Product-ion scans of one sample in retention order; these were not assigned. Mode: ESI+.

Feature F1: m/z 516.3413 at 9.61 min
516.3391 / 100%
350.2596 / 44%
350.7594 / 28%
473.2968 / 26%
514.3528 / 25%
474.3108 / 22%
513.3113 / 21%
131.0023 / 20%
513.3549 / 19%
513.2681 / 16%
514.4760 / 16%
351.2588 / 15%
267.2759 / 15%
342.3147 / 14%
499.8648 / 13%
474.2270 / 13%
387.2363 / 12%
479.2037 / 12%
373.2593 / 12%
176.9974 / 12%
189.1597 / 12%
410.2466 / 11%
251.0323 / 11%
455.2767 / 10%
295.1970 / 10%
335.1548 / 10%
478.2687 / 10%
350.2219 / 10%

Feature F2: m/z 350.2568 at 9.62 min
350.2578 / 100%
184.0731 / 52%
264.2703 / 24%
239.2457 / 17%
331.2280 / 17%
240.1356 / 17%
259.0237 / 15%
313.2065 / 14%
140.1557 / 13%
147.0513 / 12%
343.2739 / 11%
348.2590 / 11%
237.1165 / 11%
348.1374 / 11%
170.1162 / 10%
79.0564 / 9%
103.0254 / 9%
112.0269 / 9%
153.0238 / 8%
189.0147 / 8%
339.2441 / 8%
286.1398 / 8%
231.0788 / 8%
149.0104 / 7%
216.1158 / 7%
240.2392 / 7%
249.0992 / 7%
331.1417 / 7%

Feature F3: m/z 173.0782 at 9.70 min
173.0761 / 100%
130.1263 / 18%
150.0128 / 13%
154.0583 / 13%
149.9387 / 6%
156.9749 / 6%

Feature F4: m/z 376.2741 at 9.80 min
376.2726 / 100%
339.2179 / 72%
223.0438 / 34%
131.0025 / 30%
112.0290 / 29%
207.1305 / 24%
244.1489 / 24%
357.2992 / 21%
339.2923 / 19%
265.2569 / 18%
99.0216 / 14%
266.2441 / 14%
151.0055 / 13%
298.1504 / 12%
121.1004 / 11%
217.1215 / 11%
356.2710 / 11%
209.0103 / 10%
234.1377 / 10%
358.2302 / 10%
121.0319 / 10%
283.1330 / 10%
323.1831 / 10%
135.1153 / 9%
109.1059 / 9%
124.0858 / 9%
340.2859 / 9%
97.0988 / 8%

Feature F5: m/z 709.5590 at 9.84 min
379.2820 / 100%
353.2660 / 67%
380.2850 / 16%
354.2686 / 10%
184.0734 / 9%
706.5677 / 6%
349.2082 / 6%
186.0769 / 5%
381.2837 / 5%
350.2837 / 4%
185.0759 / 4%
376.2795 / 3%
279.2269 / 3%
690.4434 / 3%
351.2476 / 3%
353.2226 / 3%
349.2701 / 2%
335.3931 / 2%
554.9154 / 2%
706.5191 / 2%
673.4617 / 2%
707.4347 / 2%
305.1835 / 2%

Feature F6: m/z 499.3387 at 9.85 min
499.3378 / 100%
140.0678 / 20%
497.2811 / 11%
497.3541 / 4%
496.4194 / 3%
141.0690 / 3%
481.3241 / 2%
482.3282 / 2%
185.1477 / 2%
465.2692 / 1%
363.2644 / 1%
483.3500 / 1%
149.1347 / 1%
257.2176 / 1%
458.2420 / 1%
496.3263 / 1%
241.1774 / 1%
338.7397 / 1%
273.1836 / 1%
344.2100 / 1%
180.1496 / 1%
189.1596 / 1%
301.2049 / 1%
83.0495 / 1%
192.0168 / 1%
236.0934 / 1%
273.1331 / 1%
363.3236 / 1%

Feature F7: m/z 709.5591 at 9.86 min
379.2827 / 100%
353.2628 / 57%
380.2827 / 24%
349.2709 / 23%
184.0742 / 15%
350.2693 / 12%
354.2651 / 10%
185.0759 / 8%
351.2863 / 6%
706.5927 / 5%
351.2487 / 5%
349.2102 / 5%
707.5016 / 4%
381.3257 / 3%
353.2144 / 3%
353.3094 / 3%
187.0789 / 3%
186.0710 / 3%
337.2101 / 3%
348.1883 / 3%
536.5531 / 3%
707.3716 / 2%
707.4683 / 2%
217.1644 / 2%
337.1619 / 2%
579.9764 / 2%
336.1969 / 2%
381.2767 / 2%

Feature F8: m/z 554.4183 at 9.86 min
376.2723 / 100%
376.7772 / 39%
339.2232 / 24%
244.1498 / 16%
377.2760 / 14%
554.4169 / 13%
340.2242 / 12%
131.0018 / 6%
357.2348 / 6%
207.1296 / 5%
551.3897 / 5%
223.0437 / 5%
253.1599 / 5%
376.9126 / 4%
171.1381 / 4%
277.0176 / 4%
342.2874 / 3%
133.1019 / 3%
225.1433 / 3%
283.2828 / 3%
341.2261 / 3%
365.2980 / 3%
346.3996 / 3%
167.0255 / 3%
239.0917 / 3%
112.0294 / 3%
552.3812 / 3%
216.1349 / 3%

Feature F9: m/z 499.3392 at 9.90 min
499.3404 / 100%
140.0684 / 36%
497.2433 / 9%
497.3411 / 8%
497.2689 / 8%
370.1888 / 3%
410.2107 / 3%
109.1003 / 3%
93.0719 / 2%
95.0867 / 2%
419.2494 / 2%
210.1497 / 2%
282.9531 / 2%
281.2242 / 2%
157.1003 / 2%
329.3021 / 2%
97.1027 / 2%
105.1114 / 2%
208.0925 / 2%
455.3130 / 2%
496.4483 / 2%
139.9832 / 2%
233.0209 / 2%
481.3001 / 2%
481.3680 / 2%
496.4170 / 2%
98.9812 / 2%
133.0870 / 2%

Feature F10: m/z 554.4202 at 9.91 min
376.2737 / 100%
376.7771 / 35%
554.4213 / 25%
339.2242 / 17%
112.0288 / 15%
357.2292 / 8%
377.2824 / 8%
244.1491 / 6%
223.0438 / 6%
397.8173 / 6%
395.2518 / 5%
551.4177 / 5%
375.2970 / 5%
151.0513 / 5%
340.2271 / 5%
358.2296 / 5%
246.1490 / 4%
216.0179 / 4%
338.2068 / 4%
468.2436 / 4%
340.2844 / 4%
389.2757 / 4%
264.2665 / 4%
314.2692 / 4%
415.7535 / 4%
207.1387 / 4%
356.9037 / 4%
189.1249 / 3%

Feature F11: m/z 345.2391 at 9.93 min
345.2400 / 100%
303.2300 / 11%
295.3158 / 9%
184.0757 / 8%
214.0988 / 8%
326.3185 / 7%
328.0327 / 7%
121.0978 / 7%
343.2495 / 7%
339.0953 / 6%
343.1377 / 6%
151.0955 / 5%
232.0723 / 5%
164.0796 / 5%
343.2134 / 5%

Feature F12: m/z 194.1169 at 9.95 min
194.1158 / 100%
135.0443 / 21%
150.0712 / 8%
176.1205 / 8%
170.9847 / 7%
151.0832 / 6%
165.1030 / 6%
110.0697 / 6%
171.0266 / 5%
97.0751 / 4%

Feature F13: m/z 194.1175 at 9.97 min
194.1164 / 100%
135.0457 / 39%
147.0759 / 9%
135.0248 / 6%
111.0484 / 4%

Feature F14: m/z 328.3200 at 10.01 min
328.3178 / 100%
109.0973 / 13%
326.3778 / 13%
179.1782 / 12%
245.1772 / 12%
85.1030 / 10%
326.3403 / 10%
282.2921 / 9%
263.2433 / 8%
312.2965 / 8%
207.0911 / 8%
209.1509 / 8%
326.2048 / 8%
131.1528 / 7%
229.0944 / 7%
95.0876 / 7%
123.0845 / 7%
306.1695 / 7%
311.2937 / 7%
173.0089 / 6%
326.2737 / 6%
183.1180 / 6%
301.1919 / 6%
245.2194 / 5%
179.1378 / 4%
245.0991 / 4%
149.1276 / 4%

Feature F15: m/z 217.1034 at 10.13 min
217.1028 / 100%
80.9485 / 21%
133.9319 / 18%
207.1282 / 12%
177.0065 / 11%
158.9045 / 8%

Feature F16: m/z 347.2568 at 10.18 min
347.2527 / 100%
345.2063 / 46%
149.1402 / 14%
136.0659 / 13%
226.0919 / 12%
218.9482 / 12%
248.9242 / 10%
299.7085 / 10%
199.0658 / 9%
235.0817 / 8%
267.1610 / 8%
286.1602 / 8%
176.0622 / 8%
123.0996 / 7%
169.2186 / 7%
298.1408 / 7%
269.0808 / 7%
263.2000 / 5%

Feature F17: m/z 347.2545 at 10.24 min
176.0779 / 100%
304.2486 / 97%
334.2455 / 85%
283.1306 / 79%
345.2452 / 64%
288.2755 / 61%
212.0870 / 48%
321.2096 / 39%

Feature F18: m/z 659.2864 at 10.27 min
659.2856 / 100%
655.3656 / 5%
184.0779 / 5%
266.1335 / 4%
299.2646 / 4%
657.3912 / 4%
657.5497 / 4%
656.4083 / 3%
308.3364 / 3%
345.2089 / 3%
485.3517 / 3%
576.0070 / 3%
657.5190 / 3%
389.7415 / 3%
506.6803 / 3%
526.1920 / 3%
298.2144 / 3%
113.9724 / 2%
172.0843 / 2%
353.1002 / 2%
383.1387 / 2%
162.9459 / 2%
411.1151 / 2%
529.8076 / 2%
551.3372 / 2%
655.8538 / 2%
656.4929 / 2%
161.1097 / 2%

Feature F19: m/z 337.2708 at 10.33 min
337.2672 / 100%
319.1935 / 13%
199.1762 / 10%
303.2374 / 9%
328.7103 / 9%
185.0130 / 8%
271.0634 / 8%
272.1104 / 8%
295.1649 / 8%
261.1354 / 7%
294.8987 / 6%
294.0462 / 6%
241.2130 / 5%
335.1351 / 5%
313.1990 / 5%
335.0951 / 5%
335.2459 / 5%
331.2203 / 4%
230.8693 / 4%

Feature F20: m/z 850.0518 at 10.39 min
808.0059 / 100%
850.0455 / 38%
809.0180 / 15%
563.9684 / 15%
523.9626 / 14%
807.8759 / 12%
665.4333 / 11%
807.8287 / 11%
847.5941 / 10%
284.2173 / 9%
655.8834 / 9%
184.0743 / 9%
271.1518 / 8%
319.2641 / 8%
79.0525 / 8%
228.9083 / 8%
319.9263 / 7%
161.1285 / 7%
738.4257 / 7%
313.2879 / 7%
374.9907 / 7%
796.5176 / 7%
104.0989 / 7%
183.1441 / 7%
552.0209 / 7%
552.2893 / 7%
105.0740 / 6%
502.3252 / 6%

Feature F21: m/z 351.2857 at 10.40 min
351.2851 / 100%
184.0716 / 15%
264.2690 / 6%
344.2984 / 4%
251.2804 / 4%
327.7050 / 4%
343.2487 / 4%
349.2072 / 4%
301.0439 / 3%
306.2714 / 3%
201.0530 / 3%
336.2601 / 3%
153.0096 / 3%
331.2591 / 3%
305.2479 / 3%
231.0998 / 2%
268.2947 / 2%
304.9102 / 2%
344.7883 / 2%
349.2572 / 2%
349.1454 / 2%
335.2885 / 2%

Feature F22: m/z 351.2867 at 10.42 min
351.2864 / 100%
184.0734 / 11%
86.0967 / 6%
149.1043 / 4%
301.2649 / 4%
195.1753 / 4%
185.0757 / 3%
264.2664 / 3%
184.9851 / 3%
331.3101 / 3%
125.0005 / 3%
133.0794 / 3%
349.1824 / 2%
235.9408 / 2%
318.2499 / 2%
349.2598 / 2%
343.3670 / 2%
264.1640 / 1%
265.2684 / 1%

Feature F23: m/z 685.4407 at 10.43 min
685.4362 / 100%
660.4276 / 14%
665.4598 / 13%
683.3959 / 12%
647.3943 / 10%
682.4511 / 8%
351.2849 / 7%
133.0935 / 7%
337.2508 / 7%
669.4839 / 7%
545.3900 / 7%
590.4446 / 7%
184.0708 / 6%
529.9176 / 6%
187.1478 / 6%
321.8213 / 6%
377.3325 / 6%
469.3004 / 6%
221.0401 / 6%
265.2686 / 6%
669.4030 / 6%
459.2210 / 6%
623.2106 / 6%
183.1515 / 5%
510.2677 / 5%
614.4714 / 5%
649.4993 / 5%
290.0945 / 5%

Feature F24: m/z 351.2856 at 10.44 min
351.2874 / 100%
184.0753 / 47%
211.0295 / 17%
305.1744 / 15%
264.2674 / 13%
277.1348 / 13%
293.2103 / 12%
342.2083 / 12%
349.2940 / 11%
108.0615 / 10%
225.0392 / 10%
99.0801 / 9%
331.2125 / 9%
349.1743 / 9%
254.9438 / 8%
333.2913 / 8%
142.9356 / 8%
349.2584 / 7%
349.2071 / 7%
213.1554 / 6%

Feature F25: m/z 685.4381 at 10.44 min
685.4384 / 100%
682.9928 / 6%
184.0725 / 6%
591.3915 / 5%
121.1014 / 5%
648.3458 / 5%
665.4725 / 5%
258.0492 / 5%
312.2498 / 5%
371.9644 / 5%
682.6331 / 5%
683.5204 / 5%
220.2020 / 4%
337.1996 / 4%
457.3655 / 4%
608.3841 / 4%
635.5013 / 4%
406.2424 / 4%
541.9144 / 4%
628.4766 / 4%
598.0876 / 4%
162.0938 / 4%
204.0926 / 4%
442.2499 / 4%
667.4826 / 4%
274.1460 / 4%
325.2183 / 4%
451.3545 / 4%

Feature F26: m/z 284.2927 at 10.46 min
137.1339 / 100%
113.1370 / 91%
157.1240 / 88%
209.1934 / 79%
219.1752 / 70%
242.2532 / 70%
97.1033 / 67%
194.2216 / 67%
243.1982 / 64%
195.1764 / 61%
228.8899 / 55%
151.1407 / 52%

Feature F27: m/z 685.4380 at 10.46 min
685.4397 / 100%
184.0715 / 12%
682.9766 / 8%
674.9569 / 7%
118.0718 / 6%
317.2096 / 6%
623.3387 / 6%
683.2480 / 5%
557.8441 / 5%
683.5141 / 5%
112.1211 / 5%
326.2850 / 5%
593.3578 / 4%
124.9996 / 4%
222.0904 / 4%
224.0119 / 4%
372.1535 / 4%
648.3339 / 4%
176.1392 / 4%
190.9999 / 4%
217.0302 / 4%
608.3444 / 4%
360.3171 / 4%
478.3309 / 4%
558.3590 / 4%
637.5034 / 4%
165.1258 / 4%
213.9287 / 4%

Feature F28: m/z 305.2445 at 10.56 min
305.2403 / 100%
212.2379 / 21%
171.1467 / 16%
213.2521 / 16%
303.2270 / 12%
165.1658 / 11%
145.1054 / 11%
202.8979 / 11%
209.0827 / 9%

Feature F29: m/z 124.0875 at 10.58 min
124.0874 / 100%
83.0639 / 6%

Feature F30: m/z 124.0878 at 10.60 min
124.0882 / 100%
80.0517 / 3%
83.0622 / 3%

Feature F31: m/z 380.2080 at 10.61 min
357.1934 / 100%
339.1814 / 64%
337.1649 / 27%
358.2003 / 25%
174.9940 / 21%
169.0301 / 20%
185.0132 / 17%
214.0370 / 17%
359.1942 / 16%
170.9901 / 15%
186.9992 / 14%
253.1360 / 14%
157.9844 / 14%
339.2227 / 14%
295.1174 / 13%
378.2584 / 13%
95.0856 / 13%
360.1855 / 13%
198.0712 / 12%
275.1470 / 12%
340.1516 / 12%
105.0668 / 12%
311.0142 / 12%
118.9789 / 11%
157.0192 / 11%
191.0305 / 11%
190.9964 / 11%
242.0576 / 11%

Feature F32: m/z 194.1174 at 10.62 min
194.1148 / 100%
135.0459 / 32%
178.0802 / 9%
154.1080 / 7%
108.0566 / 5%

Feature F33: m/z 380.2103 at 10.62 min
357.1944 / 100%
339.1769 / 56%
359.1887 / 50%
181.0491 / 26%
143.0029 / 25%
171.0014 / 24%
205.0080 / 24%
317.0049 / 20%
189.0053 / 19%
341.1790 / 19%
255.0861 / 18%
81.0156 / 18%
378.2699 / 17%
369.7684 / 16%
144.9803 / 16%
99.1185 / 15%
377.2637 / 14%
171.0284 / 13%
186.0537 / 13%
195.0669 / 13%
237.1086 / 13%
359.2840 / 13%
125.1378 / 13%
234.9516 / 13%
338.1806 / 13%
339.2315 / 13%
139.0050 / 12%
209.0803 / 12%

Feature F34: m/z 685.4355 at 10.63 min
685.4363 / 100%
683.4252 / 13%
420.8065 / 8%
387.2123 / 6%
375.2506 / 6%
219.1208 / 5%
86.0970 / 5%
97.1027 / 5%
323.2024 / 5%
459.3479 / 5%
597.9626 / 5%
290.0801 / 4%
411.2750 / 4%
492.3514 / 4%
561.3543 / 4%
645.8743 / 4%
136.0500 / 4%
351.2484 / 4%
187.0560 / 4%
381.1896 / 4%
406.7475 / 4%
523.0787 / 4%
682.4840 / 4%
171.0201 / 4%
179.0278 / 4%
225.1461 / 4%
277.2148 / 4%
283.1826 / 4%

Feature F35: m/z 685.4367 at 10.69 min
685.4329 / 100%
184.0733 / 9%
682.5224 / 5%
327.2213 / 4%
373.2664 / 4%
328.0739 / 4%
501.2708 / 4%
371.9909 / 3%
672.4713 / 3%
682.4778 / 3%
279.2483 / 3%
326.7531 / 3%
126.0594 / 3%
423.2419 / 3%
541.3938 / 3%
644.2874 / 3%
675.3421 / 3%
356.2404 / 3%
549.4537 / 3%
665.4565 / 3%
294.1994 / 3%
478.3230 / 3%
682.5559 / 3%
669.4858 / 3%
136.0473 / 3%
268.2431 / 2%
656.9257 / 2%
621.5062 / 2%

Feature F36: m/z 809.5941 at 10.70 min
184.0727 / 100%
806.5646 / 45%
805.5543 / 43%
809.5875 / 17%
807.5692 / 16%
622.4876 / 13%
146.9810 / 10%
746.4816 / 9%
623.4941 / 9%
86.0982 / 5%
125.0009 / 5%
185.0752 / 4%
747.4877 / 4%
621.4844 / 4%
600.5075 / 3%

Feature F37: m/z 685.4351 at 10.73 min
685.4374 / 100%
682.4833 / 6%
683.4578 / 6%
683.5679 / 5%
184.0727 / 5%
226.0255 / 4%
313.2057 / 4%
355.1682 / 4%
161.1356 / 4%
171.1226 / 3%
252.2823 / 3%
664.4419 / 3%
186.0731 / 3%
156.9994 / 3%
625.1435 / 3%
221.0619 / 3%
284.1263 / 3%
82.0730 / 3%
263.1244 / 3%
682.5755 / 3%
683.5112 / 3%
140.0726 / 3%
599.4725 / 3%
185.1376 / 3%
545.2596 / 3%
595.3655 / 3%
643.4017 / 2%
405.2995 / 2%

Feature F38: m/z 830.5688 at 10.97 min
830.5618 / 100%
184.0711 / 60%
647.5016 / 53%
771.4866 / 47%
772.4984 / 29%
146.9835 / 26%
648.5039 / 26%
828.5682 / 16%
625.5147 / 16%
441.2524 / 10%
305.9794 / 9%
623.5044 / 8%
645.4806 / 8%
647.6868 / 7%
119.0784 / 7%
573.7990 / 7%
575.5163 / 7%
628.5070 / 7%
407.3137 / 6%
435.3665 / 6%
216.1790 / 6%
187.1072 / 6%
229.1872 / 6%
827.6623 / 5%
239.9890 / 5%
168.1117 / 5%
216.1631 / 5%
335.2291 / 5%

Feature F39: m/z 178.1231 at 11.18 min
178.1209 / 100%
119.0465 / 43%
164.0999 / 7%
133.0300 / 7%
162.0987 / 4%

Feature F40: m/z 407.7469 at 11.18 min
184.0726 / 100%
337.1695 / 75%
407.7424 / 57%
343.1893 / 44%
163.0125 / 43%
334.1693 / 32%
140.9826 / 31%
183.0257 / 30%
332.0363 / 30%
187.0147 / 29%
201.0215 / 29%
204.0352 / 28%
167.0066 / 27%
339.1547 / 27%
174.9956 / 24%
251.1086 / 24%
327.1455 / 24%
136.9979 / 23%
316.1447 / 23%
86.0941 / 22%
162.9441 / 22%
181.0520 / 22%
192.0257 / 22%
139.9682 / 21%
193.0565 / 21%
298.0389 / 21%
156.9908 / 20%
175.0268 / 20%

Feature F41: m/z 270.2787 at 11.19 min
270.2769 / 100%
135.1200 / 10%
95.0803 / 10%
229.2297 / 9%
187.9668 / 5%

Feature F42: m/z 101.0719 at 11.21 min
101.0702 / 100%
89.0038 / 8%
93.0561 / 6%

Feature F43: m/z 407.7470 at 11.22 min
337.1688 / 100%
163.0151 / 43%
167.0362 / 42%
184.0759 / 40%
339.1700 / 31%
335.1394 / 28%
209.0413 / 28%
334.1739 / 26%
81.0673 / 26%
179.0127 / 26%
244.0137 / 26%
186.9904 / 25%
124.9958 / 24%
140.9871 / 23%
258.0057 / 23%
168.0278 / 22%
188.9980 / 22%
171.0143 / 22%
184.0393 / 22%
194.0497 / 22%
86.0985 / 20%
291.1479 / 20%
336.1627 / 20%
144.9911 / 19%
174.9888 / 18%
233.1413 / 18%
234.9527 / 18%
181.0236 / 17%

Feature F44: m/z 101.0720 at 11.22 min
101.0706 / 100%
98.0101 / 22%

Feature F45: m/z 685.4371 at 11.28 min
685.4351 / 100%
683.4988 / 3%
184.0737 / 3%
682.5378 / 3%
307.1078 / 3%
683.1892 / 3%
398.7692 / 2%
206.0391 / 2%
591.5046 / 2%
617.6766 / 2%
362.1137 / 2%
329.2479 / 2%
582.8063 / 2%
191.8676 / 2%
430.3040 / 2%
496.2707 / 2%
501.4084 / 2%
682.4447 / 1%
503.3137 / 1%
148.0620 / 1%
355.2668 / 1%
612.0283 / 1%
178.1201 / 1%
552.3215 / 1%
613.4133 / 1%
197.0777 / 1%
497.2796 / 1%
669.8459 / 1%

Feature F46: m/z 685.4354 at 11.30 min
685.4359 / 100%
184.0759 / 4%
665.4724 / 3%
478.3220 / 2%
441.2130 / 2%
683.5105 / 2%
142.1167 / 2%
198.0591 / 2%
204.0967 / 2%
115.0532 / 2%
538.5392 / 2%
662.6703 / 2%
398.7458 / 1%
555.4940 / 1%
387.2887 / 1%
212.8057 / 1%
277.2095 / 1%
664.4524 / 1%
256.1273 / 1%
373.2684 / 1%
496.3617 / 1%
609.3885 / 1%
682.4105 / 1%
683.0579 / 1%
175.1213 / 1%
295.2209 / 1%
683.0113 / 1%
239.1025 / 1%

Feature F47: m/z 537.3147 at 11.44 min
537.3073 / 100%
398.7549 / 10%
503.3467 / 8%
122.1031 / 8%
520.5304 / 7%
224.1021 / 7%
265.2140 / 6%
337.2172 / 6%
519.3868 / 6%
533.4117 / 6%
285.0123 / 5%
520.3766 / 5%
520.5829 / 5%
205.1735 / 5%
299.3018 / 5%
499.3780 / 5%
151.1126 / 5%
465.4437 / 5%
258.1531 / 5%
332.2162 / 5%
132.1001 / 5%
283.0912 / 5%
241.1375 / 4%
268.2036 / 4%
478.3268 / 4%
234.0843 / 3%
319.1812 / 3%
521.4298 / 3%

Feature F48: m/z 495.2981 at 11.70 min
495.2987 / 100%
331.8434 / 3%
480.3398 / 3%
440.1868 / 3%
144.1367 / 2%
184.0698 / 2%
492.4348 / 2%
207.1680 / 2%
300.2846 / 2%
357.9174 / 2%
369.2901 / 2%
165.0919 / 2%
475.3528 / 2%
375.2984 / 2%
254.1995 / 2%
492.2382 / 2%
368.1939 / 2%
390.9889 / 2%
493.3887 / 2%
478.3312 / 2%
267.7577 / 1%
267.0789 / 1%
268.3088 / 1%
435.2395 / 1%
422.8281 / 1%

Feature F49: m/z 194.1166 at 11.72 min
194.1145 / 100%
163.9606 / 4%

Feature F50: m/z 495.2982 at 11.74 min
495.2938 / 100%
305.2474 / 8%
109.1004 / 7%
449.3539 / 7%
270.3131 / 6%
325.0245 / 6%
464.0294 / 6%
95.0860 / 5%
403.3694 / 5%
135.9665 / 5%
147.0781 / 5%
148.1115 / 5%
309.1596 / 5%
468.8403 / 4%
493.3517 / 4%
477.4007 / 4%
301.2883 / 3%
493.4076 / 3%

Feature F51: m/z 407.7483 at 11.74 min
183.0326 / 100%
339.1683 / 87%
337.1679 / 80%
163.0188 / 55%
184.0725 / 47%
181.0310 / 45%
152.9969 / 43%
86.0992 / 39%
239.0573 / 36%
189.0110 / 34%
225.0425 / 34%
334.1704 / 33%
342.1637 / 28%
358.6929 / 28%
180.9949 / 27%
210.0207 / 27%
209.0821 / 26%
219.0505 / 25%
335.1663 / 25%
124.9971 / 25%
167.0363 / 25%
271.9897 / 25%
154.9637 / 23%
367.1916 / 23%
230.0389 / 22%
132.9962 / 22%
248.9854 / 22%
282.0030 / 22%

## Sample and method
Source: Mus musculus
Instrument: maXis
Preparation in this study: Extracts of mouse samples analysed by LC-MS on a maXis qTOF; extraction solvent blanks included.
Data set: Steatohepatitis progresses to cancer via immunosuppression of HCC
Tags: HCC, NAFLD, NASH
Repository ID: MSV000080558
